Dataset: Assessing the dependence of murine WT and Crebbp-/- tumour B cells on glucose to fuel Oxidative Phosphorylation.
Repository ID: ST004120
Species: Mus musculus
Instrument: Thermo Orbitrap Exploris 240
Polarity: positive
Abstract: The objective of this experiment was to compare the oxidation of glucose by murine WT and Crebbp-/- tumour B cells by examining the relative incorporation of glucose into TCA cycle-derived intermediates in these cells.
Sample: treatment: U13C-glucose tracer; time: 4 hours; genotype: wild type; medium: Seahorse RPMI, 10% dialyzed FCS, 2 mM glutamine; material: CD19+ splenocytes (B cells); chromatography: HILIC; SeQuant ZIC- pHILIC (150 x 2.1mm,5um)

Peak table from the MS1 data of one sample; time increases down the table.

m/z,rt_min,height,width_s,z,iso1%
70.065,6.08,8.9e5,6,1,7
204.123,6.08,3.6e5,4,-,-
97.991,6.08,9.1e4,14,-,-
328.202,6.08,5.4e4,191,-,-
185.154,6.08,5.3e4,32,-,-
235.077,6.08,4.6e4,8,-,-
186.124,6.10,5.6e5,6,-,-
498.281,6.10,2.2e5,12,-,-
194.048,6.10,1.0e5,8,-,-
354.202,6.10,8.8e4,10,-,-
130.159,6.10,7.9e4,25,-,-
160.097,6.11,1.9e5,69,-,-
139.018,6.11,6.3e4,22,-,-
116.078,6.11,5.6e4,8,-,-
452.395,6.11,5.4e4,20,-,-
175.123,6.13,8.0e5,43,-,-
118.086,6.13,6.8e5,6,-,-
282.120,6.13,3.1e5,12,1,12
157.097,6.13,8.8e4,17,-,-
243.159,6.13,4.5e4,7,-,-
98.071,6.15,6.6e5,4,-,-
119.081,6.15,2.7e5,3,-,-
101.071,6.15,1.9e5,6,-,-
87.055,6.15,4.4e4,8,-,-
527.157,6.16,4.7e4,23,-,-
212.105,6.18,2.6e5,11,-,-
289.139,6.18,5.5e4,33,-,-
349.994,6.18,5.0e4,13,-,-
524.216,6.18,4.5e4,10,-,-
118.086,6.19,7.2e5,3,-,-
90.091,6.19,6.5e5,376,-,-
277.199,6.19,5.7e4,19,-,-
505.120,6.19,5.7e4,9,-,-
634.271,6.19,4.8e4,130,-,-
204.123,6.21,7.2e5,4,-,-
212.088,6.21,6.7e5,21,-,-
186.124,6.21,6.3e5,7,-,-
122.097,6.21,4.9e5,43,-,-
656.253,6.21,2.9e5,74,-,-
231.134,6.21,2.1e5,61,-,-
168.069,6.21,1.9e5,7,-,-
323.175,6.21,1.8e5,6,-,-
503.124,6.21,1.5e5,10,-,-
447.161,6.21,1.3e5,56,-,-
146.081,6.21,1.1e5,13,-,-
401.195,6.21,1.1e5,50,-,-
461.139,6.21,1.0e5,17,-,-
474.144,6.21,6.8e4,10,-,-
340.619,6.21,5.3e4,7,-,-
351.992,6.21,4.6e4,12,-,-
224.092,6.21,4.5e4,16,-,-
426.182,6.21,4.4e4,6,-,-
243.196,6.21,4.4e4,7,-,-
353.207,6.22,1.2e5,261,-,-
338.342,6.22,4.7e4,35,-,-
283.165,6.22,4.7e4,94,-,-
118.086,6.24,8.2e5,9,-,-
212.102,6.24,4.8e5,44,-,-
212.088,6.24,4.3e5,11,-,-
292.036,6.24,2.9e5,13,-,-
276.196,6.24,2.7e5,226,-,-
294.033,6.24,1.1e5,13,-,-
345.003,6.24,7.3e4,10,-,-
290.002,6.24,5.5e4,18,-,-
368.600,6.24,5.4e4,13,-,-
295.227,6.24,5.3e4,11,-,-
300.144,6.24,5.1e4,19,-,-
251.091,6.24,4.8e4,25,-,-
343.006,6.25,7.7e4,10,-,-
724.014,6.25,4.6e4,8,-,-
212.109,6.27,6.8e4,18,-,-
193.095,6.28,1.5e5,13,-,-
335.128,6.28,7.4e4,9,-,-
212.089,6.30,5.3e5,22,-,-
147.092,6.30,5.3e5,8,-,-
163.116,6.30,1.1e5,9,-,-
229.122,6.30,8.9e4,8,-,-
181.999,6.30,4.8e4,17,-,-
101.079,6.31,3.4e5,65,-,-
313.983,6.31,4.9e4,15,-,-
122.081,6.33,3.4e5,4,-,-
79.452,6.33,8.5e4,7,-,-
473.554,6.33,5.2e4,6,-,-
179.041,6.35,4.2e5,8,-,-
229.155,6.36,6.3e4,17,-,-
79.230,6.39,1.8e5,8,-,-
79.008,6.39,1.5e5,8,-,-
165.055,6.39,1.3e5,11,-,-
136.076,6.39,4.5e4,16,-,-
122.081,6.41,8.0e5,6,1,6
118.086,6.41,7.7e5,7,-,-
79.452,6.41,1.6e5,5,-,-
333.169,6.41,8.0e4,10,-,-
177.043,6.42,6.4e5,11,-,-
147.092,6.42,5.2e5,6,-,-
163.116,6.44,4.4e5,6,-,-
100.078,6.44,5.1e4,10,-,-
215.158,6.45,6.3e4,289,-,-
878.068,6.45,6.1e4,21,-,-
122.081,6.47,6.7e5,6,-,-
79.452,6.47,2.5e5,4,-,-
714.565,6.47,4.5e4,22,-,-
118.123,6.48,6.9e4,12,-,-
79.029,6.48,4.7e4,41,-,-
877.070,6.50,7.8e4,24,-,-
103.039,6.50,7.7e4,8,-,-
164.143,6.51,4.3e5,19,-,-
79.674,6.51,1.7e5,8,-,-
79.896,6.51,6.1e4,9,-,-
79.230,6.53,4.3e5,8,-,-
79.008,6.53,3.7e5,8,-,-
78.786,6.55,2.0e5,8,-,-
416.556,6.55,1.1e5,5,-,-
715.096,6.55,5.4e4,11,-,-
168.096,6.55,5.3e4,46,-,-
79.452,6.56,3.8e5,6,-,-
344.041,6.56,1.8e5,12,-,-
875.073,6.56,1.6e5,23,1,83
503.051,6.56,1.2e5,14,-,-
341.045,6.56,1.1e5,16,-,-
708.074,6.56,7.3e4,12,-,-
554.556,6.56,5.9e4,7,-,-
610.056,6.56,5.7e4,17,-,-
367.547,6.56,5.1e4,17,-,-
452.045,6.56,4.6e4,10,-,-
175.133,6.56,4.6e4,15,-,-
122.097,6.58,4.8e5,183,-,-
660.064,6.58,3.0e5,12,-,-
391.054,6.58,2.6e5,12,-,-
339.048,6.58,2.1e5,13,-,-
442.060,6.58,2.1e5,12,1,44
604.065,6.58,1.3e5,19,-,-
870.080,6.58,8.1e4,8,-,-
711.107,6.58,6.2e4,14,-,-
234.041,6.58,5.7e4,14,-,-
711.037,6.58,4.7e4,11,-,-
178.041,6.58,4.6e4,11,-,-
393.051,6.59,2.6e5,16,-,-
606.062,6.59,2.5e5,21,-,-
497.060,6.59,2.4e5,14,-,-
312.547,6.59,9.3e4,13,-,-
474.552,6.59,8.6e4,7,1,44
713.106,6.59,7.0e4,11,-,-
363.553,6.59,6.8e4,17,-,-
182.190,6.59,6.6e4,34,-,-
725.049,6.59,5.9e4,11,-,-
553.558,6.59,5.8e4,19,-,-
611.055,6.59,5.3e4,7,-,-
283.050,6.61,8.1e5,13,-,-
446.054,6.61,7.2e5,14,1,39
444.057,6.61,6.6e5,12,1,42
716.061,6.61,5.7e5,15,-,-
552.060,6.61,4.5e5,17,-,-
79.008,6.61,4.4e5,6,-,-
499.057,6.61,3.6e5,13,1,19
607.060,6.61,2.8e5,16,1,61
78.786,6.61,2.2e5,6,-,-
550.063,6.61,2.0e5,14,-,-
874.074,6.61,1.8e5,23,-,-
873.076,6.61,1.7e5,24,-,-
871.078,6.61,1.5e5,10,-,-
213.101,6.61,1.5e5,4,-,-
389.056,6.61,1.1e5,9,-,-
337.051,6.61,1.1e5,14,-,-
365.550,6.61,8.7e4,8,-,-
473.554,6.61,8.2e4,15,-,-
183.035,6.61,6.7e4,13,-,-
715.023,6.61,6.0e4,12,-,-
78.564,6.61,5.0e4,12,-,-
666.055,6.61,4.8e4,17,-,-
178.268,6.61,4.4e4,6,-,-
287.044,6.62,8.1e5,14,-,-
342.044,6.62,8.1e5,13,-,-
721.056,6.62,6.8e5,13,1,6
181.038,6.62,5.9e5,12,-,-
79.230,6.62,5.3e5,6,-,-
554.057,6.62,4.5e5,16,1,47
79.452,6.62,4.3e5,5,-,-
146.118,6.62,4.0e5,10,1,11
605.063,6.62,3.3e5,12,-,-
289.041,6.62,3.0e5,14,-,-
662.061,6.62,2.7e5,12,-,-
79.674,6.62,2.6e5,7,-,-
658.067,6.62,2.5e5,14,-,-
418.554,6.62,2.5e5,15,-,-
419.552,6.62,2.1e5,15,-,-
417.555,6.62,1.9e5,13,-,-
420.551,6.62,1.8e5,10,-,-
395.048,6.62,1.7e5,11,-,-
664.058,6.62,1.7e5,8,-,-
872.076,6.62,1.6e5,20,-,-
656.070,6.62,1.5e5,14,-,-
450.048,6.62,1.5e5,13,-,-
232.044,6.62,1.4e5,14,-,-
603.066,6.62,1.4e5,11,-,-
366.549,6.62,1.1e5,12,-,-
311.548,6.62,1.1e5,8,-,-
495.063,6.62,1.1e5,12,-,-
230.047,6.62,9.9e4,13,-,-
472.555,6.62,9.5e4,9,-,-
364.552,6.62,9.5e4,7,-,-
79.896,6.62,9.3e4,7,-,-
471.557,6.62,8.3e4,15,-,-
470.558,6.62,7.7e4,9,-,-
715.105,6.62,7.0e4,12,-,-
392.052,6.62,6.5e4,23,-,-
313.546,6.62,6.5e4,12,-,-
552.559,6.62,6.5e4,10,-,-
654.073,6.62,5.3e4,13,-,-
291.038,6.62,5.1e4,13,-,-
147.092,6.64,5.1e5,34,-,-
553.059,6.64,4.7e5,22,-,-
551.062,6.64,3.0e5,23,-,-
421.549,6.64,1.0e5,12,-,-
310.550,6.64,8.1e4,9,-,-
505.049,6.64,5.8e4,12,-,-
397.045,6.64,5.3e4,12,-,-
713.567,6.64,4.7e4,16,-,-
549.065,6.65,6.8e4,16,-,-
117.102,6.65,5.7e4,161,-,-
380.149,6.67,1.1e5,6,-,-
194.085,6.68,1.0e6,7,-,-
186.124,6.68,4.5e5,6,-,-
166.053,6.68,1.7e5,8,-,-
156.984,6.70,7.0e4,41,-,-
714.029,6.70,6.6e4,7,-,-
869.155,6.70,4.5e4,5,-,-
212.088,6.72,5.6e5,12,-,-
192.138,6.72,2.6e5,39,-,-
718.023,6.72,1.5e5,7,-,-
716.026,6.72,1.3e5,6,-,-
229.122,6.72,9.9e4,6,-,-
343.006,6.72,7.9e4,6,-,-
722.016,6.72,7.7e4,7,-,-
183.996,6.72,5.2e4,14,-,-
724.014,6.72,4.6e4,5,-,-
221.129,6.72,4.4e4,24,-,-
290.002,6.72,4.4e4,6,-,-
118.086,6.73,8.7e5,20,-,-
720.020,6.73,1.6e5,6,-,-
212.052,6.73,8.4e4,21,-,-
80.948,6.73,5.3e4,16,-,-
337.125,6.73,5.1e4,5,-,-
95.061,6.75,9.9e5,7,-,-
292.036,6.75,3.4e5,13,-,-
294.033,6.75,1.4e5,10,-,-
333.169,6.75,1.0e5,23,-,-
351.991,6.75,6.4e4,9,-,-
480.128,6.75,5.8e4,7,-,-
308.010,6.75,4.5e4,6,-,-
871.151,6.75,4.4e4,10,-,-
212.101,6.76,4.7e5,20,-,-
247.058,6.76,3.0e5,9,-,-
313.176,6.76,2.9e5,111,-,-
323.175,6.76,1.1e5,9,-,-
244.118,6.76,8.6e4,63,-,-
505.120,6.76,8.4e4,16,-,-
212.113,6.76,6.9e4,17,-,-
239.139,6.78,9.0e5,149,1,13
503.124,6.78,2.1e5,17,-,-
211.088,6.78,1.0e5,13,-,-
269.040,6.78,8.2e4,8,-,-
332.149,6.78,6.7e4,41,-,-
349.994,6.79,6.6e4,9,-,-
645.127,6.79,5.6e4,30,-,-
330.264,6.79,5.5e4,21,-,-
536.141,6.79,5.1e4,7,-,-
368.600,6.79,5.0e4,11,-,-
318.155,6.79,4.7e4,46,-,-
175.123,6.81,6.1e5,15,-,-
316.069,6.81,4.7e4,42,-,-
297.160,6.82,9.5e4,57,-,-
474.144,6.82,8.2e4,20,-,-
314.179,6.82,4.7e4,101,-,-
103.087,6.84,8.0e5,4,-,-
98.071,6.84,3.2e5,5,-,-
101.071,6.84,1.7e5,4,-,-
210.112,6.84,1.2e5,65,-,-
124.087,6.84,1.0e5,6,-,-
330.155,6.84,4.5e4,8,-,-
190.107,6.86,4.5e5,68,-,-
515.988,6.86,5.1e4,18,-,-
342.202,6.87,7.3e4,34,-,-
289.139,6.87,6.2e4,62,-,-
239.200,6.87,4.3e4,37,-,-
180.087,6.89,1.2e5,11,-,-
259.092,6.89,5.2e4,8,-,-
616.177,6.89,4.8e4,24,-,-
264.109,6.89,4.6e4,7,-,-
149.023,6.90,4.7e4,69,-,-
242.158,6.90,4.7e4,43,-,-
186.222,6.93,5.4e4,72,-,-
329.280,6.93,4.9e4,26,-,-
139.050,6.95,6.1e4,22,-,-
251.201,6.95,5.0e4,8,-,-
421.233,6.95,4.4e4,20,-,-
187.108,6.96,1.4e5,100,-,-
336.181,6.96,7.2e4,35,-,-
112.076,6.96,5.5e4,38,-,-
385.129,6.96,4.7e4,7,-,-
274.057,6.96,4.5e4,23,-,-
80.037,6.98,6.2e4,21,-,-
308.197,6.98,6.0e4,41,-,-
372.319,6.98,4.8e4,25,-,-
264.159,6.98,4.7e4,13,-,-
194.102,6.98,4.7e4,18,-,-
587.248,6.98,4.6e4,16,-,-
125.107,6.98,4.5e4,25,-,-
212.143,6.98,4.5e4,33,-,-
434.039,6.99,1.1e5,36,-,-
275.091,6.99,7.1e4,31,-,-
427.154,6.99,6.2e4,25,-,-
205.068,6.99,6.0e4,7,-,-
487.284,6.99,5.0e4,14,-,-
547.701,6.99,4.7e4,18,-,-
103.087,7.01,8.9e5,4,-,-
98.071,7.01,8.9e5,4,-,-
126.103,7.01,1.7e5,6,-,-
101.071,7.01,1.6e5,4,-,-
128.082,7.01,1.5e5,139,-,-
627.116,7.01,1.1e5,34,-,-
290.035,7.01,7.0e4,24,-,-
87.055,7.01,6.5e4,13,-,-
616.288,7.01,5.2e4,21,-,-
339.170,7.01,5.1e4,7,-,-
212.088,7.03,8.6e5,31,-,-
400.244,7.03,8.5e5,149,1,23
383.218,7.03,8.1e5,148,1,22
186.124,7.03,7.4e5,34,-,-
257.150,7.03,4.8e5,148,-,-
204.123,7.03,3.9e5,6,-,-
365.207,7.03,3.5e5,107,-,-
222.113,7.03,3.3e5,268,-,-
241.155,7.03,3.3e5,498,-,-
116.071,7.03,2.8e5,4,-,-
168.069,7.03,2.7e5,4,-,-
100.112,7.03,2.5e5,504,-,-
578.274,7.03,2.1e5,56,-,-
228.123,7.03,1.6e5,52,-,-
290.123,7.03,1.4e5,145,-,-
220.133,7.03,1.2e5,41,-,-
391.284,7.03,1.1e5,54,-,-
299.160,7.03,9.2e4,7,-,-
229.199,7.03,8.9e4,38,-,-
182.085,7.03,8.8e4,7,-,-
401.195,7.03,7.7e4,21,-,-
157.097,7.03,7.5e4,26,-,-
405.173,7.03,7.0e4,33,-,-
208.133,7.03,6.2e4,65,-,-
370.186,7.03,6.1e4,40,-,-
158.081,7.03,6.0e4,72,-,-
299.258,7.03,5.9e4,30,-,-
283.165,7.03,5.6e4,40,-,-
388.342,7.03,5.3e4,41,-,-
229.118,7.03,5.3e4,52,-,-
253.216,7.03,5.3e4,12,-,-
294.134,7.03,5.1e4,48,-,-
268.154,7.03,4.9e4,34,-,-
229.155,7.03,4.7e4,15,-,-
272.113,7.03,4.7e4,33,-,-
283.227,7.03,4.7e4,46,-,-
244.191,7.04,9.7e4,28,-,-
166.975,7.04,8.3e4,22,-,-
168.077,7.04,6.0e4,10,-,-
168.113,7.04,5.1e4,12,-,-
154.086,7.04,4.5e4,23,-,-
291.069,7.06,1.2e5,30,-,-
212.109,7.06,9.3e4,7,-,-
256.059,7.06,8.9e4,21,-,-
212.034,7.06,8.3e4,23,-,-
248.113,7.06,6.1e4,10,-,-
445.667,7.07,1.2e5,32,-,-
212.139,7.07,9.6e4,19,-,-
416.028,7.07,8.8e4,35,-,-
402.144,7.07,7.0e4,21,-,-
461.130,7.07,5.7e4,10,-,-
103.087,7.09,4.2e5,4,-,-
340.619,7.09,6.4e4,20,-,-
447.170,7.09,6.1e4,22,-,-
364.342,7.09,4.4e4,18,-,-
461.139,7.10,1.6e5,33,-,-
360.181,7.10,6.8e4,18,-,-
425.363,7.10,6.6e4,67,-,-
128.954,7.10,5.2e4,25,-,-
634.271,7.10,4.4e4,32,-,-
316.162,7.12,1.8e5,59,-,-
371.316,7.12,1.2e5,137,-,-
657.256,7.12,9.7e4,32,-,-
237.076,7.12,5.2e4,25,-,-
212.103,7.14,6.2e5,7,-,-
550.709,7.14,1.3e5,29,2,59
340.123,7.14,1.2e5,19,-,-
246.134,7.14,8.5e4,67,-,-
467.147,7.14,8.1e4,15,-,-
442.157,7.14,7.5e4,30,-,-
448.164,7.14,4.8e4,14,-,-
76.076,7.15,4.9e4,83,-,-
164.143,7.17,4.5e5,23,-,-
105.074,7.17,3.5e5,59,1,11
102.055,7.17,3.1e5,11,-,-
